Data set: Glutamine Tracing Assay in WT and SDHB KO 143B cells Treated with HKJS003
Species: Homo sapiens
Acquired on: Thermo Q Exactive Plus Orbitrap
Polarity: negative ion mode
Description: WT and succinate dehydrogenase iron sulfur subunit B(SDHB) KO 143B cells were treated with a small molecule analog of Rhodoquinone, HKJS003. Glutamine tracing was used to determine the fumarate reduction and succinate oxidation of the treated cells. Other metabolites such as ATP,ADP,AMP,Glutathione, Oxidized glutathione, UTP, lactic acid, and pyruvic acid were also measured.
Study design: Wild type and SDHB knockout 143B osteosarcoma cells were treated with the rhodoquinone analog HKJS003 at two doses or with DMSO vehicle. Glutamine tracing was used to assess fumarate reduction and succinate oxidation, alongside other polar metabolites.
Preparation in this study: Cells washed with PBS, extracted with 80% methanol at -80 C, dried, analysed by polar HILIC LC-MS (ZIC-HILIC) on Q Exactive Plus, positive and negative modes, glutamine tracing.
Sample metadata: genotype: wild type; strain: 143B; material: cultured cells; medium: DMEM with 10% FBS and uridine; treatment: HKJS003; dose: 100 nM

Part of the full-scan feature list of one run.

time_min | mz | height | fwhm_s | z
5.25 | 145.051 | 2.6e6 | 22 | -
5.25 | 157.051 | 1.2e6 | 22 | 1
5.25 | 166.053 | 1.1e6 | 78 | 1
5.25 | 128.034 | 1.0e6 | 13 | -
5.25 | 91.027 | 8.8e5 | 16 | -
5.25 | 136.051 | 8.8e5 | 22 | -
5.25 | 122.035 | 8.1e5 | 10 | -
5.27 | 94.979 | 3.5e6 | 6 | -
5.27 | 131.090 | 4.8e5 | 6 | -
5.32 | 76.969 | 5.8e5 | 14 | -
5.37 | 89.023 | 1.0e8 | 10 | -
5.37 | 157.122 | 2.7e6 | 228 | -
5.39 | 83.024 | 3.5e6 | 6 | -
5.39 | 82.040 | 7.4e5 | 22 | -
5.39 | 108.019 | 5.4e5 | 14 | -
5.39 | 95.024 | 5.2e5 | 22 | -
5.42 | 130.086 | 2.5e7 | 19 | 1
5.42 | 128.034 | 1.2e6 | 7 | -
5.42 | 146.965 | 1.1e6 | 14 | -
5.49 | 83.024 | 2.3e6 | 7 | -
5.49 | 131.035 | 1.5e6 | 22 | -
5.49 | 130.040 | 8.6e5 | 13 | -
5.49 | 93.033 | 5.8e5 | 141 | -
5.54 | 89.023 | 1.5e7 | 20 | -
5.61 | 224.094 | 4.8e6 | 18 | 1
5.66 | 106.040 | 9.5e6 | 7 | -
5.66 | 133.051 | 2.4e6 | 19 | -
5.66 | 133.045 | 6.5e5 | 10 | -
5.68 | 134.048 | 1.5e7 | 17 | -
5.68 | 128.034 | 8.4e6 | 17 | 1
5.73 | 130.086 | 2.4e7 | 14 | -
5.73 | 131.083 | 2.9e6 | 34 | 1
5.75 | 132.056 | 2.8e6 | 52 | -
5.75 | 166.053 | 9.8e5 | 16 | -
5.75 | 208.028 | 9.0e5 | 14 | 1
5.75 | 198.078 | 4.9e5 | 20 | -
5.80 | 148.043 | 4.6e6 | 9 | 1
5.85 | 83.024 | 2.3e6 | 42 | -
5.85 | 122.035 | 8.1e5 | 24 | -
5.87 | 89.023 | 7.2e6 | 7 | -
5.87 | 203.082 | 3.8e6 | 16 | 1
5.90 | 194.083 | 7.1e5 | 14 | -
5.94 | 106.040 | 7.6e6 | 6 | -
5.94 | 89.023 | 6.5e6 | 10 | -
5.99 | 146.045 | 3.2e6 | 16 | 1
6.02 | 148.051 | 1.7e6 | 26 | -
6.02 | 137.035 | 5.8e5 | 22 | -
6.11 | 129.091 | 6.2e5 | 55 | -
6.21 | 89.023 | 5.2e6 | 16 | -
6.21 | 166.054 | 1.1e6 | 28 | -
6.31 | 106.040 | 1.1e7 | 9 | -
6.31 | 91.029 | 1.3e6 | 32 | 1
6.31 | 136.051 | 8.1e5 | 48 | -
6.40 | 151.025 | 1.9e6 | 9 | 1
6.45 | 89.023 | 4.5e6 | 4 | -
6.48 | 83.024 | 2.4e6 | 33 | -
6.48 | 136.051 | 9.4e5 | 26 | -
6.48 | 129.091 | 6.8e5 | 32 | 1
6.53 | 166.054 | 1.1e6 | 33 | -
6.55 | 116.071 | 1.5e7 | 14 | 1
6.55 | 89.023 | 4.5e6 | 6 | -
6.55 | 91.029 | 1.1e6 | 7 | -
6.55 | 128.034 | 8.9e5 | 30 | -
6.55 | 117.068 | 8.0e5 | 12 | 1
6.60 | 94.979 | 4.2e6 | 132 | -
6.60 | 172.957 | 1.1e6 | 78 | -
6.65 | 76.969 | 7.2e5 | 116 | -
6.67 | 91.029 | 8.2e5 | 7 | -
6.72 | 130.086 | 2.5e6 | 6 | -
6.77 | 114.055 | 1.6e6 | 9 | -
6.81 | 119.072 | 6.3e5 | 14 | -
6.84 | 106.040 | 1.0e7 | 7 | -
6.84 | 130.086 | 2.8e6 | 39 | -
6.84 | 212.023 | 7.8e5 | 13 | 1
6.84 | 115.075 | 6.7e5 | 121 | -
6.86 | 180.066 | 2.0e7 | 14 | 1
6.86 | 383.123 | 2.8e6 | 13 | 1
6.86 | 354.032 | 1.1e6 | 13 | 1
6.86 | 265.044 | 7.1e5 | 16 | -
6.86 | 93.033 | 5.3e5 | 55 | -
6.91 | 202.048 | 1.1e6 | 23 | 1
6.91 | 136.051 | 6.6e5 | 6 | -
6.91 | 80.964 | 5.8e5 | 56 | -
7.05 | 83.024 | 1.8e6 | 15 | -
7.08 | 91.029 | 1.1e6 | 7 | -
7.08 | 166.054 | 8.7e5 | 20 | -
7.10 | 106.040 | 9.8e6 | 6 | -
7.10 | 107.035 | 4.6e6 | 16 | -
7.10 | 120.056 | 9.3e5 | 30 | 1
7.13 | 130.040 | 8.5e5 | 13 | -
7.20 | 135.029 | 4.2e6 | 16 | 1
7.25 | 89.023 | 3.4e6 | 7 | -
7.27 | 91.029 | 9.4e5 | 7 | -
7.27 | 136.051 | 7.7e5 | 6 | -
7.27 | 129.091 | 6.1e5 | 48 | -
7.27 | 134.894 | 5.5e5 | 6 | -
7.30 | 367.106 | 6.2e5 | 12 | 1
7.32 | 167.020 | 3.7e6 | 9 | 1
7.34 | 179.055 | 1.0e6 | 14 | 1
7.34 | 134.894 | 8.3e5 | 27 | -
7.37 | 215.032 | 1.4e7 | 12 | 1
7.37 | 80.916 | 5.4e5 | 16 | -
7.39 | 106.040 | 1.3e7 | 17 | -
7.39 | 132.056 | 3.5e6 | 14 | -
7.39 | 136.051 | 1.1e6 | 10 | -
7.39 | 91.029 | 1.0e6 | 9 | -
7.39 | 159.067 | 9.5e5 | 29 | -
7.39 | 78.918 | 4.6e5 | 17 | -
7.42 | 163.839 | 2.0e6 | 10 | -
7.42 | 210.931 | 1.5e6 | 23 | -
7.42 | 283.030 | 1.5e6 | 10 | 1
7.42 | 166.835 | 7.7e5 | 22 | -
7.42 | 319.007 | 7.2e5 | 9 | 1
7.42 | 361.008 | 5.0e5 | 8 | 1
7.42 | 245.043 | 2.6e6 | 10 | 1
7.44 | 208.934 | 3.4e6 | 14 | -
7.44 | 128.891 | 2.4e6 | 6 | -
7.44 | 162.842 | 1.9e6 | 22 | -
7.44 | 157.036 | 1.9e6 | 6 | -
7.44 | 164.839 | 1.7e6 | 22 | -
7.44 | 132.885 | 1.4e6 | 6 | -
7.46 | 330.919 | 9.5e5 | 19 | 1
7.46 | 288.909 | 5.2e5 | 20 | -
7.47 | 312.909 | 1.1e6 | 19 | 1
7.51 | 258.921 | 8.1e5 | 16 | -
7.51 | 314.906 | 5.2e5 | 19 | -
7.51 | 289.070 | 4.7e5 | 10 | 1
7.52 | 285.046 | 1.9e6 | 15 | 1
7.56 | 106.040 | 1.1e7 | 27 | -
7.56 | 217.048 | 7.2e6 | 17 | 1
7.56 | 181.071 | 1.6e6 | 17 | 1
7.56 | 91.029 | 6.8e5 | 10 | -
7.59 | 165.040 | 5.8e5 | 14 | -
7.61 | 246.057 | 5.2e5 | 17 | 1
7.63 | 96.969 | 6.4e6 | 20 | 1
7.63 | 130.888 | 5.0e6 | 17 | 1
7.63 | 128.891 | 4.1e6 | 14 | 1
7.63 | 92.927 | 3.1e6 | 20 | -
7.63 | 94.924 | 2.3e6 | 19 | -
7.63 | 198.954 | 1.2e6 | 17 | -
7.66 | 232.925 | 1.1e6 | 19 | -
7.66 | 155.910 | 6.4e5 | 20 | 1
7.66 | 112.984 | 5.7e5 | 23 | -
7.66 | 287.142 | 5.1e5 | 10 | -
7.66 | 172.957 | 4.7e5 | 22 | -
7.66 | 286.912 | 1.2e6 | 20 | -
7.68 | 89.023 | 5.8e6 | 30 | -
7.68 | 128.034 | 3.6e6 | 39 | -
7.68 | 165.837 | 2.5e6 | 25 | -
7.68 | 163.839 | 2.5e6 | 14 | -
7.68 | 167.833 | 8.7e5 | 23 | -
7.68 | 283.030 | 8.3e5 | 6 | -
7.68 | 319.007 | 8.2e5 | 6 | 1
7.68 | 308.099 | 8.1e5 | 6 | 1
7.71 | 215.032 | 3.1e7 | 12 | 1
7.71 | 118.050 | 3.2e6 | 7 | -
7.71 | 275.054 | 6.2e5 | 9 | 1
7.73 | 197.807 | 1.5e6 | 6 | -
7.73 | 162.838 | 1.4e6 | 6 | -
7.73 | 160.841 | 1.3e6 | 6 | -
7.73 | 195.810 | 1.2e6 | 6 | -
7.73 | 199.804 | 7.0e5 | 6 | -
7.78 | 176.009 | 6.7e5 | 7 | -
7.83 | 157.123 | 2.8e6 | 110 | -
7.83 | 136.051 | 7.5e5 | 10 | -
7.83 | 129.091 | 6.6e5 | 9 | 1
7.85 | 74.023 | 1.5e6 | 14 | -
7.85 | 259.091 | 1.9e6 | 9 | 1
7.87 | 118.050 | 3.0e7 | 13 | 1
7.87 | 242.052 | 9.7e5 | 15 | -
7.90 | 298.115 | 1.0e7 | 13 | 1
7.90 | 306.100 | 8.2e5 | 10 | -
7.95 | 113.023 | 1.1e6 | 13 | 1
7.97 | 106.040 | 1.1e7 | 9 | -
7.97 | 132.056 | 2.7e6 | 10 | -
7.97 | 83.024 | 2.1e6 | 37 | -
7.97 | 121.028 | 5.0e5 | 214 | -
7.99 | 179.055 | 1.5e6 | 23 | 1
7.99 | 122.035 | 1.1e6 | 14 | -
7.99 | 120.056 | 7.8e5 | 13 | -
7.99 | 189.078 | 5.1e5 | 17 | -
8.02 | 130.050 | 7.6e5 | 11 | -
8.02 | 71.013 | 7.6e5 | 26 | -
8.02 | 310.126 | 5.2e5 | 8 | 1
8.04 | 154.061 | 4.9e6 | 14 | 1
8.04 | 366.109 | 2.3e6 | 19 | -
8.04 | 130.061 | 8.8e5 | 10 | -
8.04 | 367.105 | 8.9e6 | 20 | 1
8.04 | 387.165 | 6.8e5 | 9 | 1
8.06 | 171.006 | 1.3e7 | 10 | 1
8.06 | 318.096 | 7.1e6 | 11 | 1
8.06 | 302.101 | 2.8e6 | 11 | 1
8.06 | 242.080 | 2.6e6 | 11 | 1
8.06 | 197.021 | 2.4e6 | 11 | 1
8.06 | 134.061 | 1.9e6 | 6 | 1
8.06 | 78.958 | 8.1e5 | 9 | -
8.06 | 101.023 | 7.5e5 | 27 | -
8.06 | 226.048 | 7.3e5 | 11 | 1
8.06 | 328.117 | 5.1e5 | 11 | 1
8.06 | 292.073 | 4.9e5 | 12 | 1
